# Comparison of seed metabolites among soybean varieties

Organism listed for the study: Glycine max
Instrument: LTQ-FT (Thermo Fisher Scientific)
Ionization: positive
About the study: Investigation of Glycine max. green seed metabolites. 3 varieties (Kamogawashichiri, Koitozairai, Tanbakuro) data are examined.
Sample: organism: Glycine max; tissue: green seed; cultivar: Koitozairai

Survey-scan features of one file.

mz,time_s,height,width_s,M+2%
378.016,947,1.4e3,17,-
266.232,947,1.1e3,49,-
268.082,950,9.9e2,11,-
1119.694,953,1.4e3,66,-
810.392,956,8.8e2,37,-
608.774,956,7.3e2,26,-
405.176,959,2.0e3,14,-
249.206,959,1.0e3,34,-
387.177,962,2.1e3,12,-
377.044,962,9.7e2,28,-
198.185,962,7.9e2,29,-
1120.730,965,2.2e3,124,-
352.139,965,1.6e3,14,-
376.024,968,1.4e3,269,-
810.896,968,1.2e3,20,-
1123.677,970,1.9e3,119,-
304.638,970,9.3e2,17,-
102.548,977,5.6e3,6,-
205.089,977,3.2e3,14,-
376.049,977,2.6e3,25,-
102.547,977,1.7e3,12,-
609.229,977,1.3e3,35,-
649.355,979,4.5e3,8,-
246.118,979,3.8e3,8,-
246.128,979,3.8e3,8,-
102.549,979,3.1e3,8,-
246.115,979,3.1e3,10,-
379.039,979,2.6e3,97,-
376.028,979,2.3e3,582,-
810.440,979,2.1e3,628,-
608.275,979,1.9e3,22,-
409.170,981,5.7e3,8,-
102.548,981,5.3e3,10,-
246.119,981,4.8e3,10,-
205.088,981,4.0e3,10,-
102.547,981,2.7e3,14,-
609.266,981,1.9e3,131,-
810.325,981,1.6e3,19,-
102.549,983,3.0e3,8,-
810.371,983,2.5e3,480,-
609.242,983,2.0e3,19,-
1101.577,983,1.5e3,67,-
811.419,985,5.7e3,97,-
625.225,985,4.8e3,8,-
102.548,985,4.2e3,17,-
561.173,987,6.0e3,9,-
391.284,987,2.0e3,32,-
378.045,987,9.7e2,15,-
235.176,990,1.2e3,18,-
1118.774,995,1.5e3,13,-
376.019,995,1.4e3,17,-
337.161,995,1.1e3,13,-
405.197,995,7.4e2,73,-
568.261,998,5.4e3,11,-
565.145,998,2.4e3,8,-
378.016,1000,1.5e3,44,-
1494.889,1000,7.8e2,27,-
610.233,1000,7.7e2,21,-
376.019,1003,1.5e3,29,-
266.233,1003,9.3e2,14,-
452.155,1006,2.4e3,8,-
540.612,1006,1.7e3,62,-
1119.693,1008,1.6e3,35,-
377.041,1008,1.6e3,40,-
357.082,1011,3.0e3,14,-
1119.645,1011,7.6e2,33,-
382.029,1011,7.6e2,46,-
551.352,1017,2.0e3,162,-
810.851,1017,7.7e2,67,-
469.354,1019,1.9e3,35,-
1146.756,1019,1.5e3,87,-
810.896,1019,1.1e3,68,-
1102.539,1019,8.0e2,29,-
266.232,1022,1.1e3,82,-
541.281,1022,9.8e2,32,-
612.209,1022,9.2e2,21,-
625.249,1022,7.5e2,61,-
295.132,1025,5.7e3,10,-
296.132,1025,5.2e3,10,-
433.132,1025,4.2e3,12,-
304.634,1025,1.1e3,91,-
1118.859,1025,7.7e2,18,-
1139.613,1025,7.3e2,57,-
625.276,1027,4.9e3,97,-
1140.657,1027,2.6e3,54,-
570.327,1027,1.9e3,10,-
378.016,1027,1.6e3,26,-
1147.759,1027,1.0e3,54,-
611.288,1027,8.4e2,68,-
1119.552,1027,7.9e2,32,-
304.641,1029,1.0e3,81,-
607.265,1032,7.7e2,54,-
235.173,1034,1.0e3,60,-
1141.659,1034,1.0e3,54,-
470.356,1034,7.6e2,20,-
377.042,1037,9.0e2,24,-
551.854,1040,1.4e3,89,-
810.393,1043,8.9e2,65,-
609.268,1046,1.3e3,27,-
665.142,1049,2.2e3,11,-
